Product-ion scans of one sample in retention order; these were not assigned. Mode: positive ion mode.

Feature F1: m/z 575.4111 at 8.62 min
215.1300 18
284.2648 6
575.4113 100

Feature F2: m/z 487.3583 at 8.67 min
487.3595 100

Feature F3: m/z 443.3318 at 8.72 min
309.2794 10
443.3340 100

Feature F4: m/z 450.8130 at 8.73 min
369.2976 100
370.3014 19
371.3020 4

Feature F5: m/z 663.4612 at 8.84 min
663.4627 100

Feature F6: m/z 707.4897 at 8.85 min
707.4891 100

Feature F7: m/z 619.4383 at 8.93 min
619.4366 100

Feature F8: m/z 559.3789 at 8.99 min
557.3616 9
559.3808 100

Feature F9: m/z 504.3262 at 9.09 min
133.0885 5
144.0744 7
188.0979 5
333.1878 6
377.2238 7
435.2238 5
501.8196 8
504.3256 100

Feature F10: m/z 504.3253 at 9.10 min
133.0865 7
144.0800 7
177.1131 9
333.1862 6
479.2441 4
481.2502 5
501.8149 6
504.3242 100

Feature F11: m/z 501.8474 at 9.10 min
124.0798 48
133.0859 100
144.0803 45
155.0967 62
177.1110 98
188.1000 42
333.1855 77
377.2134 54

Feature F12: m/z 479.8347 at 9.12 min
133.0878 100
144.0797 22
166.0920 20
177.1128 73
221.1385 39
233.0715 20
289.1628 23
333.1906 28
375.1928 28

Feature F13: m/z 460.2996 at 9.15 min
133.0856 9
144.0775 7
177.1135 10
221.1449 7
399.2652 7
457.7818 6
460.2970 100

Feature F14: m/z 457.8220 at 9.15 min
133.0881 80
144.0761 65
166.0920 54
221.1375 100
289.1624 87
437.2365 73

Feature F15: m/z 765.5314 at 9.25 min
765.5311 100

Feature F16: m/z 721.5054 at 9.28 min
721.3933 1
721.5048 100

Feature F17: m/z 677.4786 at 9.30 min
677.4803 100

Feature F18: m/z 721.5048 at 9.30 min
721.5056 100

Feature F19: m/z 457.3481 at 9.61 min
339.3247 23
340.3343 5
457.3471 100

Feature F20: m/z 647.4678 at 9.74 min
647.4693 100
647.6068 3

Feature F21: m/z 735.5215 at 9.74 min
733.4685 5
735.5201 100

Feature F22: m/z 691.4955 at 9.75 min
689.4334 4
691.4949 100

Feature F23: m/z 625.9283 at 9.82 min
133.0865 8
144.0763 10
166.0909 5
283.2634 100
284.2666 13

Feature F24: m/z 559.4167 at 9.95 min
559.4160 100

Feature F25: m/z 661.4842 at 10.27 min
661.4856 100

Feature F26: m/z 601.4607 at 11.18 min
600.3244 1
601.4628 100

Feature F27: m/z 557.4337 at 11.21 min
557.4377 100

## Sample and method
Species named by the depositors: Homo sapiens
MS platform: maXis
Material: child mattress dust
Health: no asthma
Dataset: Mattress Dust
MassIVE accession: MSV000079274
